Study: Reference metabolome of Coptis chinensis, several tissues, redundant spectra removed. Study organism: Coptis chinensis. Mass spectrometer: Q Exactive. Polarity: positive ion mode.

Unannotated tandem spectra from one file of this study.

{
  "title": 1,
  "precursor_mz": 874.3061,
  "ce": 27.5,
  "peakList": [[320.0917, 100], [874.3071, 20]]
}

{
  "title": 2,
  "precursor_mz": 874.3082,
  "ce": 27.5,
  "peakList": [[292.0969, 4], [320.0916, 100], [336.1226, 4], [337.1288, 7], [338.1332, 6], [352.1543, 18], [353.1573, 18], [354.1597, 8], [874.3072, 24]]
}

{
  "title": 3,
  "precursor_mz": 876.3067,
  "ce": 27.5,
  "peakList": [[320.0916, 100], [876.3054, 25]]
}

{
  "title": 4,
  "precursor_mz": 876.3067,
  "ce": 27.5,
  "peakList": [[320.0916, 100], [876.3054, 25]]
}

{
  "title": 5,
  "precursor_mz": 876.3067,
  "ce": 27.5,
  "peakList": [[320.0916, 100], [876.3054, 25]]
}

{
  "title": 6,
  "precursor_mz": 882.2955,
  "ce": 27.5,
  "peakList": [[290.0808, 10], [304.0605, 10], [318.0758, 14], [319.0837, 59], [320.0913, 30], [334.1071, 100], [336.1223, 5], [882.2924, 51]]
}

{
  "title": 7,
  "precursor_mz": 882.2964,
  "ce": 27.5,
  "peakList": [[320.0917, 100], [882.2966, 10]]
}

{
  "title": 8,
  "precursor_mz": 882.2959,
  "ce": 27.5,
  "peakList": [[290.0803, 8], [304.0601, 9], [318.0758, 13], [319.0837, 55], [320.0915, 39], [334.1070, 100], [882.2952, 52]]
}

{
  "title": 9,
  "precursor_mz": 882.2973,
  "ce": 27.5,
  "peakList": [[290.0815, 11], [304.0608, 9], [318.0760, 13], [319.0839, 59], [320.0918, 7], [334.1073, 100], [882.2953, 58]]
}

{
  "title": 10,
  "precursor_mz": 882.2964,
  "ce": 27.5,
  "peakList": [[320.0917, 100], [334.1071, 9], [882.2954, 13]]
}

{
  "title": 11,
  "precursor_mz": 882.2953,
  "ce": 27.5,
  "peakList": [[318.0760, 8], [319.0837, 14], [320.0916, 100], [334.1072, 24], [882.2960, 27]]
}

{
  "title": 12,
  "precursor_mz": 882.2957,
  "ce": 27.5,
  "peakList": [[290.0810, 10], [304.0603, 9], [318.0761, 14], [319.0838, 55], [320.0915, 90], [334.1071, 100], [882.2953, 57]]
}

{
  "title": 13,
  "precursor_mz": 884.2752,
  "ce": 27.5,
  "peakList": [[290.0809, 9], [304.0610, 7], [318.0766, 12], [319.0840, 51], [320.0917, 100], [334.1073, 90]]
}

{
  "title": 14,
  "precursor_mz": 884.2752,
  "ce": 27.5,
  "peakList": [[290.0809, 9], [304.0610, 7], [318.0766, 12], [319.0840, 51], [320.0917, 100], [334.1073, 90]]
}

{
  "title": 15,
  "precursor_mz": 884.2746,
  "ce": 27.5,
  "peakList": [[290.0811, 5], [304.0603, 5], [318.0762, 7], [319.0839, 29], [320.0918, 100], [334.1073, 55]]
}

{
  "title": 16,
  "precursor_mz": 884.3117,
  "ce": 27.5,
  "peakList": [[318.0763, 4], [319.0839, 15], [320.0916, 100], [334.1070, 28], [336.1224, 4], [884.3093, 23]]
}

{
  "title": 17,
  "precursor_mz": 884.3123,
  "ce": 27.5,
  "peakList": [[290.0811, 4], [318.0766, 5], [319.0839, 26], [320.0914, 24], [321.0986, 7], [334.1072, 44], [336.1228, 100], [884.3094, 34]]
}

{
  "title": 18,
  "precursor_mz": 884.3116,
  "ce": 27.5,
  "peakList": [[290.0809, 10], [304.0603, 9], [318.0760, 12], [319.0839, 56], [334.1073, 100], [884.3116, 52]]
}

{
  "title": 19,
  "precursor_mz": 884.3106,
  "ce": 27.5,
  "peakList": [[290.0811, 9], [304.0603, 9], [318.0759, 11], [319.0839, 52], [322.1075, 5], [334.1071, 100], [884.3115, 57]]
}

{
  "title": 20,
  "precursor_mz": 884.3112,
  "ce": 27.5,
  "peakList": [[319.0832, 4], [320.0916, 100], [334.1077, 7], [884.3116, 5]]
}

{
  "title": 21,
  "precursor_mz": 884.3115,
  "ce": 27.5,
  "peakList": [[319.0840, 11], [320.0918, 100], [334.1073, 22], [336.1228, 9], [884.3087, 20]]
}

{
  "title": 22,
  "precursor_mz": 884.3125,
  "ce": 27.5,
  "peakList": [[290.0811, 9], [304.0604, 9], [318.0758, 12], [319.0837, 53], [320.0912, 8], [334.1071, 100], [884.3061, 43]]
}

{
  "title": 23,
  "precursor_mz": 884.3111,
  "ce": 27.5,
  "peakList": [[290.0810, 9], [304.0601, 10], [318.0758, 12], [319.0838, 52], [334.1071, 100], [884.3111, 41]]
}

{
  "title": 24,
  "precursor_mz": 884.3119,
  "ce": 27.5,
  "peakList": [[290.0807, 9], [304.0606, 9], [318.0760, 12], [319.0838, 57], [320.0917, 11], [334.1073, 100], [884.3113, 58]]
}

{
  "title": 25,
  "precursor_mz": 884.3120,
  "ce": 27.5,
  "peakList": [[290.0808, 9], [304.0603, 8], [318.0759, 11], [319.0838, 53], [334.1073, 100], [884.3108, 58]]
}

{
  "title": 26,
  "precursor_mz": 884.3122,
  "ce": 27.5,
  "peakList": [[292.0957, 4], [319.0838, 13], [320.0916, 100], [334.1074, 26], [335.1114, 7], [336.1211, 10], [884.2993, 14]]
}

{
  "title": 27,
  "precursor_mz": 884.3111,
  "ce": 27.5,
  "peakList": [[290.0808, 9], [304.0602, 9], [318.0760, 13], [319.0837, 55], [334.1071, 100], [884.3113, 57]]
}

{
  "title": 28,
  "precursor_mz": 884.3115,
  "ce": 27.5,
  "peakList": [[290.0811, 9], [304.0604, 9], [318.0761, 12], [319.0840, 54], [334.1074, 100], [884.3115, 54]]
}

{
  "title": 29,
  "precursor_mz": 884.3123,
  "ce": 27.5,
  "peakList": [[290.0811, 4], [318.0766, 5], [319.0839, 26], [320.0914, 24], [321.0986, 7], [334.1072, 44], [336.1228, 100], [884.3094, 34]]
}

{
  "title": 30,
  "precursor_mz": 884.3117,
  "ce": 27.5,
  "peakList": [[318.0763, 4], [319.0839, 15], [320.0916, 100], [334.1070, 28], [336.1224, 4], [884.3093, 23]]
}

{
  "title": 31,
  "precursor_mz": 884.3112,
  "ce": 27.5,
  "peakList": [[290.0809, 9], [304.0606, 10], [318.0761, 12], [319.0839, 53], [334.1073, 100], [884.3122, 45]]
}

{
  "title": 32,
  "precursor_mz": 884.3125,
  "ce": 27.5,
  "peakList": [[290.0811, 9], [304.0604, 9], [318.0758, 12], [319.0837, 53], [320.0912, 8], [334.1071, 100], [884.3061, 43]]
}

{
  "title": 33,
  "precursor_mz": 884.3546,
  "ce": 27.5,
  "peakList": [[166.0622, 7], [181.0861, 28], [190.0623, 9], [199.0755, 14], [205.0861, 22], [290.0812, 8], [292.0964, 6], [304.0601, 8], [304.1086, 6], [305.1144, 9], [318.0764, 12], [319.0840, 35], [320.0910, 100], [321.1097, 14], [322.1073, 7], [334.1073, 78], [335.1095, 26], [336.1284, 50], [367.1536, 61], [427.1750, 20]]
}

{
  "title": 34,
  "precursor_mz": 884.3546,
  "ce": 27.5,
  "peakList": [[166.0622, 7], [181.0861, 28], [190.0623, 9], [199.0755, 14], [205.0861, 22], [290.0812, 8], [292.0964, 6], [304.0601, 8], [304.1086, 6], [305.1144, 9], [318.0764, 12], [319.0840, 35], [320.0910, 100], [321.1097, 14], [322.1073, 7], [334.1073, 78], [335.1095, 26], [336.1284, 50], [367.1536, 61], [427.1750, 20]]
}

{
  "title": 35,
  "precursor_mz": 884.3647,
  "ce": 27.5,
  "peakList": [[292.0968, 9], [320.0916, 12], [321.0995, 28], [336.1229, 100]]
}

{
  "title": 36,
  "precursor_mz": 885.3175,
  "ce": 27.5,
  "peakList": [[151.0392, 10], [199.0760, 6], [276.0783, 18], [289.0866, 7], [291.1010, 16], [293.0825, 6], [308.1035, 14], [319.0959, 41], [320.0909, 30], [321.0941, 17], [323.1279, 10], [334.1074, 32], [335.1108, 12], [336.1289, 11], [351.1227, 100]]
}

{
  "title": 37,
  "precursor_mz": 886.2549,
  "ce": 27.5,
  "peakList": [[319.0841, 5], [320.0918, 100], [334.1075, 11], [336.1229, 10]]
}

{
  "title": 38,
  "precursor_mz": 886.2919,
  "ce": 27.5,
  "peakList": [[290.0811, 9], [304.0612, 9], [318.0762, 13], [319.0838, 55], [320.0916, 54], [334.1072, 100], [336.1230, 11], [886.2921, 53]]
}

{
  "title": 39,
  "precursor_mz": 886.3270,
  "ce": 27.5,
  "peakList": [[290.0813, 5], [292.0968, 5], [304.0603, 4], [318.0754, 7], [319.0836, 28], [320.0903, 16], [321.0990, 18], [322.1070, 5], [334.1072, 52], [335.1106, 10], [336.1227, 100], [886.3226, 40]]
}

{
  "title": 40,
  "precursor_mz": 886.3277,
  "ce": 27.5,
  "peakList": [[290.0810, 10], [304.0608, 8], [318.0760, 11], [319.0839, 52], [334.1073, 100], [336.1229, 10], [886.3269, 50]]
}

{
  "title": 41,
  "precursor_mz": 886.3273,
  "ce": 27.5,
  "peakList": [[290.0811, 9], [304.0602, 8], [318.0762, 11], [319.0839, 55], [334.1072, 100], [336.1225, 5], [886.3269, 68]]
}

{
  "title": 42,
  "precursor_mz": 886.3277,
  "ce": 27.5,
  "peakList": [[290.0813, 9], [304.0606, 8], [318.0763, 11], [319.0838, 53], [334.1072, 100], [336.1228, 4], [886.3270, 65]]
}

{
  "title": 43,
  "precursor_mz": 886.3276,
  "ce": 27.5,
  "peakList": [[278.0812, 14], [290.0817, 9], [304.0604, 9], [306.0762, 22], [318.0762, 12], [319.0838, 55], [320.0917, 9], [321.0969, 5], [322.1075, 9], [334.1072, 100], [335.1109, 6], [336.1230, 26], [886.3187, 63]]
}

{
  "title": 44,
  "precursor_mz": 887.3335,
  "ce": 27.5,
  "peakList": [[161.0594, 7], [166.0625, 12], [181.0857, 53], [190.0631, 14], [199.0752, 24], [205.0860, 43], [304.1093, 13], [305.1169, 22], [319.0840, 11], [320.0930, 10], [321.1122, 31], [334.1070, 25], [335.1228, 11], [336.1357, 55], [364.0804, 19], [365.0843, 15], [367.1537, 100], [427.1776, 13]]
}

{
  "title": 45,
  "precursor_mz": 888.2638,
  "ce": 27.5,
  "peakList": [[307.0837, 38], [335.1147, 24], [473.1494, 5], [588.2045, 6], [606.2126, 100], [888.2642, 55]]
}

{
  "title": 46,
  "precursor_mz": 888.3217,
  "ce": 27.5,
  "peakList": [[137.0598, 10], [290.0806, 11], [304.0602, 9], [318.0761, 10], [319.0837, 57], [320.0911, 8], [334.1071, 100], [888.3221, 71]]
}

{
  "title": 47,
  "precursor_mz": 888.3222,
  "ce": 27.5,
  "peakList": [[290.0810, 10], [304.0604, 9], [318.0760, 12], [319.0839, 55], [334.1073, 100], [888.3229, 63]]
}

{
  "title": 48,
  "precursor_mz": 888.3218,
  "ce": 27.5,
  "peakList": [[137.0597, 10], [290.0807, 9], [304.0600, 9], [318.0758, 12], [319.0837, 56], [334.1071, 100], [888.3220, 71]]
}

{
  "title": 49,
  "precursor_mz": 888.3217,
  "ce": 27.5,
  "peakList": [[290.0810, 11], [304.0603, 10], [318.0761, 13], [319.0838, 59], [334.1071, 100], [888.3219, 57]]
}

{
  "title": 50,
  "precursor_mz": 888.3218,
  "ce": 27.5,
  "peakList": [[290.0807, 9], [304.0604, 10], [318.0758, 13], [319.0838, 58], [334.1072, 100], [888.3218, 55]]
}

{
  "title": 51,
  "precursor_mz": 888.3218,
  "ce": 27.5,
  "peakList": [[137.0598, 11], [290.0807, 11], [304.0599, 8], [318.0759, 12], [319.0838, 58], [334.1072, 100], [888.3223, 84]]
}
